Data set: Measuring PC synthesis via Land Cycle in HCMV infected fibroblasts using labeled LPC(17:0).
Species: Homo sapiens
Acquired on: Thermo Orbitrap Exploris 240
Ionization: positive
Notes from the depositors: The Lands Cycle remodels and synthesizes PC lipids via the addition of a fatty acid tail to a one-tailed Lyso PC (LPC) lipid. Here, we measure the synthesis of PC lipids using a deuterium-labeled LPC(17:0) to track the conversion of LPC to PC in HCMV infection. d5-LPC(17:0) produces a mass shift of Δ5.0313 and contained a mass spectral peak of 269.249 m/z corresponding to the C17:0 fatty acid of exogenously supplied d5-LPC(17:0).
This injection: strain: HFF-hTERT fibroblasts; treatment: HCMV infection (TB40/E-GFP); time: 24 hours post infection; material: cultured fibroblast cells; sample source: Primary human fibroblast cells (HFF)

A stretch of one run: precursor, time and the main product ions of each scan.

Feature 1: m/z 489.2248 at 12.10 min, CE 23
**W (below 5%)** 56.9265 62.0377 100.8946 203.0829 377.1881 433.2490 463.0735
**M (5-25%)** 202.0776
**S (above 25% of base peak)** 489.2254

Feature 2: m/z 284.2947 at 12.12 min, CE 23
**W (below 5%)** 202.0777
**S (above 25% of base peak)** 284.2948

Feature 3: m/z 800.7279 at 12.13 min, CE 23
**M (5-25%)** 139.0000 265.1092 310.7069 329.8576 432.4658 779.0295
**S (above 25% of base peak)** 102.1277 202.0783

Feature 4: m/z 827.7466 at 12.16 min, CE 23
**W (below 5%)** 365.8564 572.3708 607.6442 628.8175 738.7688
**M (5-25%)** 202.0782 203.0820 393.9505 524.4728 551.5045 581.5426 582.5432
**S (above 25% of base peak)** 102.1277 552.5059 553.5098 554.5130

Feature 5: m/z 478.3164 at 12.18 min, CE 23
**M (5-25%)** 102.0783 108.0672 154.9600 175.0310 220.8791 268.8081 378.1346
**S (above 25% of base peak)** 202.0775

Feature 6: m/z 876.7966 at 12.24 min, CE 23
**W (below 5%)** 147.0033 367.1742 521.1539
**M (5-25%)** 202.0781 320.6801 444.1803 549.1981 579.5319 603.5343 606.5474 698.6966
**S (above 25% of base peak)** 577.5199 578.5221 604.5355

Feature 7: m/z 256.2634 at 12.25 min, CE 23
**S (above 25% of base peak)** 256.2634

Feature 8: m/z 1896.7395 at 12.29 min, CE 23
**M (5-25%)** 202.0779 279.2299
**S (above 25% of base peak)** 647.5735 648.5770

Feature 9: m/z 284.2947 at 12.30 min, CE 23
**W (below 5%)** 202.0780
**S (above 25% of base peak)** 284.2947

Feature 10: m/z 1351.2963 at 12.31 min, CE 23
**M (5-25%)** 236.9891 417.8777
**S (above 25% of base peak)** 202.0779 239.2617 329.1975 407.4264 500.0043 1009.8633 1211.1985

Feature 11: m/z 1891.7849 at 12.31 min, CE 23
**M (5-25%)** 164.4281 180.6704 196.4209 199.8333 273.5883 361.6504
**S (above 25% of base peak)** 157.5465 202.0781 273.6141 357.3080 369.3525 1427.2869 1486.7771

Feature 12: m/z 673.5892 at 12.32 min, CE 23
**W (below 5%)** 202.0782 369.3515
**M (5-25%)** 305.2453
**S (above 25% of base peak)** 673.5892

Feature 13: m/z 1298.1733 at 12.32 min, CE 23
**W (below 5%)** 202.0778 674.5916
**M (5-25%)** 305.2456 647.5743
**S (above 25% of base peak)** 673.5893

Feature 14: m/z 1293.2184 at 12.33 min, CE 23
**W (below 5%)** 161.1326 164.9315 182.8104 199.1698 330.1625 371.3045 564.1334 876.6788 956.7421
**M (5-25%)** 202.0779
**S (above 25% of base peak)** 369.3518 370.3548

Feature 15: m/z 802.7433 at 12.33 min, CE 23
**M (5-25%)** 109.9086 288.2981 306.9766 316.0194 417.1129 478.7576
**S (above 25% of base peak)** 102.1279 202.0774 389.1977

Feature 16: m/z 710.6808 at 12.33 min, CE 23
**M (5-25%)** 103.0069 184.0840 231.1779 351.9240 451.5285 483.9131 549.0504
**S (above 25% of base peak)** 202.0780

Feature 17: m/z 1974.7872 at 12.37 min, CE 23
**W (below 5%)** 305.2457
**M (5-25%)** 202.0783
**S (above 25% of base peak)** 673.5897 674.5927

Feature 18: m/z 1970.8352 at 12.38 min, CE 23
**M (5-25%)** 161.0136 194.2307 195.8161 206.2206 244.8530 245.9468 258.1788 356.8309 384.1753 404.4446 498.8876 504.7175 597.5294 872.0710 1206.8751 1466.7843
**S (above 25% of base peak)** 202.0778 369.3516 370.3549

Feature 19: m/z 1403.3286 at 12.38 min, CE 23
**M (5-25%)** 420.0023 476.1889 823.4072 1195.9906
**S (above 25% of base peak)** 202.0778 1353.8552

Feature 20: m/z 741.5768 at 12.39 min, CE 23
**M (5-25%)** 145.8789 308.7207 426.2167 522.9357 566.1313 673.5909
**S (above 25% of base peak)** 90.9769 202.0782

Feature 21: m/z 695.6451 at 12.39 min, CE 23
**M (5-25%)** 94.8554
**S (above 25% of base peak)** 83.9989 202.0781 283.7528 358.9517 470.9281

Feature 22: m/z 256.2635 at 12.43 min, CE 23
**W (below 5%)** 202.0780
**S (above 25% of base peak)** 256.2633

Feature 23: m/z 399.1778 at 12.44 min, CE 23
**W (below 5%)** 116.1070 117.1100 134.1176 202.0776 380.3538 381.3551
**S (above 25% of base peak)** 399.1779

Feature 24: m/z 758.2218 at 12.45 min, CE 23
**W (below 5%)** 203.0817 300.9078 313.1145 430.0951 475.0036
**M (5-25%)** 149.0452 167.0558 184.0735 202.0778 221.0847 225.0434 239.0946 295.1036 341.0182 758.2219
**S (above 25% of base peak)** 281.0512 299.0620 355.0699 359.0286 415.0373 429.0888 503.1074

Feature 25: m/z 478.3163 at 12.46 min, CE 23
**M (5-25%)** 53.0409 78.9142 94.8781 110.1171 116.1412 124.1545 193.7854 203.0814 332.9117 402.6931 428.6986
**S (above 25% of base peak)** 202.0781

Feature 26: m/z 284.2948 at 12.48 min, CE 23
**W (below 5%)** 202.0778
**S (above 25% of base peak)** 284.2947

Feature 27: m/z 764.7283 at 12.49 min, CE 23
**W (below 5%)** 100.1126 208.1394 344.4214 416.2722 518.5418
**M (5-25%)** 202.0781 607.3901 615.4008 663.4527
**S (above 25% of base peak)** 102.1277

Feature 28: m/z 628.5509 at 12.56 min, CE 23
**M (5-25%)** 262.8889 330.1996 415.2535
**S (above 25% of base peak)** 202.0777 203.0818

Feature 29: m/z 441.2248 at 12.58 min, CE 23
**W (below 5%)** 64.0921 64.9773 98.1187 118.0670 120.0906 120.9459 147.9600 148.9116 182.1605 188.9860 202.0776 203.0849 294.6934 331.9154
**S (above 25% of base peak)** 441.2247

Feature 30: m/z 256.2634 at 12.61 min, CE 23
**S (above 25% of base peak)** 256.2633

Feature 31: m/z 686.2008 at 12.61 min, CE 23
**W (below 5%)** 682.2763
**M (5-25%)** 202.0777 221.0849 227.0395 239.0950 297.1027 299.0613 341.0186 342.0187 343.0172 356.0706 360.0286 528.0387 643.5836 686.2008
**S (above 25% of base peak)** 355.0695 357.0671 359.0283 361.0256 429.0887 430.0898 431.0861

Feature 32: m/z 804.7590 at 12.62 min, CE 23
**M (5-25%)** 146.0817 289.8138 370.8518 458.7174 464.0996 494.6853
**S (above 25% of base peak)** 102.1277 202.0773

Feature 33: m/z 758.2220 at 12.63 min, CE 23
**W (below 5%)** 91.0574 233.1399 418.9964 475.0045
**M (5-25%)** 149.0452 167.0556 184.0736 202.0780 221.0844 225.0435 239.0951 295.1036 299.0401 341.0184 758.2231
**S (above 25% of base peak)** 281.0511 299.0618 355.0697 359.0281 415.0365 429.0884 503.1077

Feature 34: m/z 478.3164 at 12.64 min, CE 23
**M (5-25%)** 81.9575 121.9372 149.9475 183.0065 254.3119 255.8303 281.0184 338.6765 430.6874 467.9893
**S (above 25% of base peak)** 202.0778

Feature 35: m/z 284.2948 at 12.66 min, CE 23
**W (below 5%)** 202.0773
**S (above 25% of base peak)** 284.2946

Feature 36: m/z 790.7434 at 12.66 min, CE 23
**M (5-25%)** 88.1125 494.4451 606.5541 690.6373
**S (above 25% of base peak)** 202.0773 605.5490

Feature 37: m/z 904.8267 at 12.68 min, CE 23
**W (below 5%)** 102.1275 104.0308 139.9160 213.9981 363.2579 504.9570 553.9647
**M (5-25%)** 202.0778 355.0698 429.0884 577.5197 603.5320 631.5665
**S (above 25% of base peak)** 578.5233 604.5375 605.5477 606.5527 632.5682

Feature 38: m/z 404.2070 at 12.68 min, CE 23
**M (5-25%)** 178.9892 237.1110 313.9675 404.2066
**S (above 25% of base peak)** 202.0774

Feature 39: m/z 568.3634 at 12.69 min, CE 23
**M (5-25%)** 79.0966 169.0178 203.0608 234.1444 457.4294
**S (above 25% of base peak)** 202.0783 483.2711

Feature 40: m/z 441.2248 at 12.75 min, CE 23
**W (below 5%)** 93.8604 117.8598 129.8844 176.8421 202.0777 287.9660
**S (above 25% of base peak)** 441.2246

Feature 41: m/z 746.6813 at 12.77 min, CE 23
**S (above 25% of base peak)** 184.0733 202.0782 369.3522 523.2376

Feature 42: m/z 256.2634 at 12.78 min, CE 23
**W (below 5%)** 256.1855
**S (above 25% of base peak)** 256.2634

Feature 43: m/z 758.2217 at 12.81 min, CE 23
**W (below 5%)** 369.1242 415.0698 475.0023 504.1053 756.5010
**M (5-25%)** 149.0452 167.0555 184.0737 202.0780 221.0841 225.0430 239.0951 295.1042 341.0190 758.2225
**S (above 25% of base peak)** 281.0513 299.0618 355.0700 359.0285 415.0369 429.0884 503.1075

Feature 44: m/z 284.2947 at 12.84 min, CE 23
**W (below 5%)** 202.0778
**S (above 25% of base peak)** 284.2946

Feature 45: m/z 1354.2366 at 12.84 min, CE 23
**M (5-25%)** 189.0217 202.0781 203.9225 227.7661 246.7449 314.2957 352.0952 365.8475 459.4886 527.3520 675.6040 702.6133 956.4200 1021.4594
**S (above 25% of base peak)** 701.6212

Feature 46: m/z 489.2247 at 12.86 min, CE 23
**W (below 5%)** 63.0813 102.8651 250.7180 377.1890 418.9951 433.2507 448.1421
**M (5-25%)** 202.0776
**S (above 25% of base peak)** 489.2254

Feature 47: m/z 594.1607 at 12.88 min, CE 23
**M (5-25%)** 121.9298 142.8674 184.0753 233.9200
**S (above 25% of base peak)** 202.0777 577.1345

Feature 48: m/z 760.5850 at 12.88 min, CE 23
**M (5-25%)** 221.0852 239.0955 281.0521 283.0494 355.0706 357.0699 359.0288 360.0304 361.0273 415.0360 416.0361 417.0363 429.0892 430.0910
**S (above 25% of base peak)** 184.0733 202.0777 299.0620 300.0622 301.0597 431.0869 505.1060 760.5768

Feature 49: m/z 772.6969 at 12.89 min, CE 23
**M (5-25%)** 136.8679 141.9103 239.0957 275.7141 327.9946 348.2058 369.1213 701.7427
**S (above 25% of base peak)** 184.0729 202.0773 295.1037 369.3512

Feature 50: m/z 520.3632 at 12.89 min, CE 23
**M (5-25%)** 65.0144 78.0457 102.1278 142.9266 147.9029 364.8264 476.2280
**S (above 25% of base peak)** 202.0778

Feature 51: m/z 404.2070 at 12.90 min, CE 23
**S (above 25% of base peak)** 91.9536 202.0778 203.0815 308.2239

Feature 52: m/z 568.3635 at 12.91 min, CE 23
**M (5-25%)** 95.9259 116.9951 130.9113 348.2136 474.4532 546.2914
**S (above 25% of base peak)** 202.0780 203.0820 483.2743

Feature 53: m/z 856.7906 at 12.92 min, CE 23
**M (5-25%)** 133.8266 134.9201 194.0940 203.0829 354.9431 457.2602 572.9130 642.7442
**S (above 25% of base peak)** 102.1277 202.0780

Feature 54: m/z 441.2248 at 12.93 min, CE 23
**W (below 5%)** 64.9774 122.0076 202.0777 203.0820 381.6746 424.3343
**S (above 25% of base peak)** 441.2244

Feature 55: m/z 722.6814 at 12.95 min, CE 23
**M (5-25%)** 529.6984
**S (above 25% of base peak)** 92.0338 202.0782 302.7150 395.3558 589.8545 607.3923

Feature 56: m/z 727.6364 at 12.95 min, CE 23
**W (below 5%)** 102.1277 190.9756 200.9586 202.0778 369.3519 389.2925
**M (5-25%)** 359.2917
**S (above 25% of base peak)** 727.6349

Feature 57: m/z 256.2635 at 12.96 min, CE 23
**W (below 5%)** 202.0778
**S (above 25% of base peak)** 256.2632

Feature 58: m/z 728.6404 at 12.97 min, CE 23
**W (below 5%)** 102.1280 153.9548 235.8433 278.3278 627.4792
**M (5-25%)** 202.0779 359.2933 360.2950
**S (above 25% of base peak)** 728.6390

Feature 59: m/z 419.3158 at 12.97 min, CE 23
**S (above 25% of base peak)** 74.9768 202.0777 278.9142 291.1844 363.1723

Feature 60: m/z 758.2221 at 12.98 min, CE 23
**W (below 5%)** 339.0912 369.1234 401.7815 415.0682 478.8546
**M (5-25%)** 149.0450 167.0556 202.0776 221.0848 225.0432 239.0947 295.1033 341.0181 758.2235
**S (above 25% of base peak)** 184.0733 281.0508 299.0618 355.0697 359.0287 415.0363 429.0887 503.1074

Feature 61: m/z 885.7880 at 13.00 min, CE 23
**W (below 5%)** 202.0779 490.7254 579.5336 601.5163 629.5452
**S (above 25% of base peak)** 885.7877

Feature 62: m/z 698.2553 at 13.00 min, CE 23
**M (5-25%)** 239.0950 290.9254 330.7262 355.0682 397.3334 537.4885 615.7593 691.8301
**S (above 25% of base peak)** 102.1276 202.0774 221.0844 295.1037 369.1222 509.4571

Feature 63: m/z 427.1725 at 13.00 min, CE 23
**W (below 5%)** 90.1121 202.0885 228.8767
**M (5-25%)** 202.0778
**S (above 25% of base peak)** 427.1725
